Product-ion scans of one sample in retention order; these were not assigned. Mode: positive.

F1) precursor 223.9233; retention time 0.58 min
strong (>30%): 108.9627 110.9624
medium (5-30%): 109.9667 138.9109 82.9869 80.9659 98.9766 137.9120 182.9113 126.9814 140.9172 84.9857 68.9833 150.0497 99.9765 128.9441 100.9733 154.9131 93.0411 64.9750 96.9576 88.9717 116.9375 77.0398 86.1041 128.0604 130.9476 172.0074 96.0270 173.8882 94.9573 129.9824 137.0603 142.0757 66.9692 119.9525

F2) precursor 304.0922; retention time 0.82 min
strong (>30%): 114.0527 86.0605
medium (5-30%): 185.0928 100.0399 70.0649 102.0535 129.0673 68.0485 124.0747
weak (<5%): 142.0879 84.0471 141.0995 186.0935 115.0601 125.0727 74.0611 128.0720 130.0547 120.0825 85.0763 157.0981 126.9468 56.0490

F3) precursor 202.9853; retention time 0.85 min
strong (>30%): 97.0301 68.0468 80.0480 128.0720
medium (5-30%): 103.0542 84.0471 77.0434 107.0469 96.0450 130.0874 71.0135 85.0348 98.0587 86.0624 69.0326 70.0684 91.0565 78.0361 87.0675 118.0687 81.0285 74.0277 79.0552 94.0642 158.0818 72.0518 93.0806 102.0576 137.9913 56.0214 82.0613 88.1207 99.0051 142.0928 159.0893 89.0084

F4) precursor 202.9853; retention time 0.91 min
strong (>30%): 128.0674 97.0281 110.0654 129.0719
medium (5-30%): 82.0687 102.0535 80.0480 100.0747 73.0276 68.0535 84.0415 96.0450 77.0380 71.0100 114.0592 147.0423 128.9069 86.1003 72.0796 79.0552 81.0488 101.0884 141.0071 78.0325 91.0526 142.0465 163.1276 98.0343 138.0466 105.0600 126.0562 127.9632 94.0265 115.8493 118.9150 132.0691

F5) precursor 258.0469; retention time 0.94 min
strong (>30%): 124.9995 98.9847 86.0965 104.1079
medium (5-30%): 71.0721 80.9733 166.0596 60.0802 87.1038
weak (<5%): 56.0475 109.0760 126.9514 105.1082 184.0726 70.0632 58.0658 92.0510 82.0650 110.9731 187.9766 74.0277

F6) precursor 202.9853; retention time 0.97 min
strong (>30%): 80.0516 82.0650 77.0380 110.0955 68.0485 91.0526 138.0898 93.0667 94.0642 96.0791 79.0571 108.0803 81.0598 67.0580 95.0870
medium (5-30%): 130.0687 107.0744 65.0410 88.0400 106.0711 83.0727 92.0569 78.0434 136.0752 156.0970 111.0939 128.0697 120.0803 117.0615 103.0605 109.0866 121.0666 139.0967 74.0259 56.0490 69.0581

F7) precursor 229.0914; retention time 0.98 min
strong (>30%): 70.0632
medium (5-30%): 96.0791 142.0855
weak (<5%): 68.0501

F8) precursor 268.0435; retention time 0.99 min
strong (>30%): 136.0656
medium (5-30%): 119.0400 98.9807 106.9644 119.9682 186.8842 126.9491 114.9701 137.0699 94.0444 116.0564
weak (<5%): 109.9860 111.9452 96.0430 56.9657 81.0395 113.9609 117.9620 150.1124 158.9371 139.0002 152.0867 163.0466 84.0809 128.0604 72.0865 97.0382 124.9949 127.9470 132.9594 141.0630 99.9806 110.9731 183.0497 68.0535 71.0514

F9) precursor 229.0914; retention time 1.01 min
strong (>30%): 70.0649
medium (5-30%): 142.0879 96.0831 114.0505 68.0485 97.0865 71.0721 127.0483 202.0840
weak (<5%): 57.9349 128.0581 77.0362 143.0896 115.0557 117.0703 81.0580 98.0607 72.9402 95.0910 131.0600 165.9647 103.0563 151.0564 111.0486 129.0742 68.9697 79.0316 99.0641 167.0630 82.9869 102.0431 105.0641 138.0201 139.0315 140.0684 127.9053

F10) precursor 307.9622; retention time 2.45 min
strong (>30%): 92.9918 83.9871 124.9903 101.9977 70.9963 111.0076
medium (5-30%): 68.9969 80.0004 122.9764 126.9699 74.9849 96.9999 166.9652 140.9901 106.9834 115.9969 61.9903 76.9770 97.9837 78.9898 85.9846 56.9672 139.0026 89.0064 94.9872 98.9725 87.0064 69.9862 71.9841 170.9651
weak (<5%): 84.9612 103.9973 129.0161 150.9709 63.9860 72.9944

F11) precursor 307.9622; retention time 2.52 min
strong (>30%): 83.9852 92.9898 124.9949 101.9956 70.9963
medium (5-30%): 74.9813 111.0076 68.9969 126.9699 96.9958 122.9764 80.0040 166.9678 140.9877 139.0026 76.9806 85.9846 61.9919 78.9825 56.9657 115.9969 82.9813 150.9734 71.9858 87.0064 94.9852 106.9834 98.9807 97.9878 105.9826 88.9775
weak (<5%): 69.9862 60.9812 129.0231 152.9534 147.9866

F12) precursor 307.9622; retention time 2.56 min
strong (>30%): 83.9852 92.9898 124.9903 70.9980 101.9977
medium (5-30%): 111.0055 74.9778 68.9952 96.9958 122.9764 80.0004 126.9653 85.9827 140.9852 94.9892 139.0074 106.9834 61.9903 166.9652 56.9672 115.9925 76.9770 78.9898 98.9725 71.9858 89.0084 97.9837 69.9862 84.9593 82.9795 150.9734 115.0118 168.9805
weak (<5%): 129.0184 147.9866 170.9598

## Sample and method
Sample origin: Syzygium samarangense
Acquired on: Xevo G2-S QTof
Sample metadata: material: fruit peel water extract; extract: hot water (100 °C, 30 min); latitude and longitude as deposited: 32.88 N, 117.23 W
Title: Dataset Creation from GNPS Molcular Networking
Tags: Natural Dyes, Colorants
MassIVE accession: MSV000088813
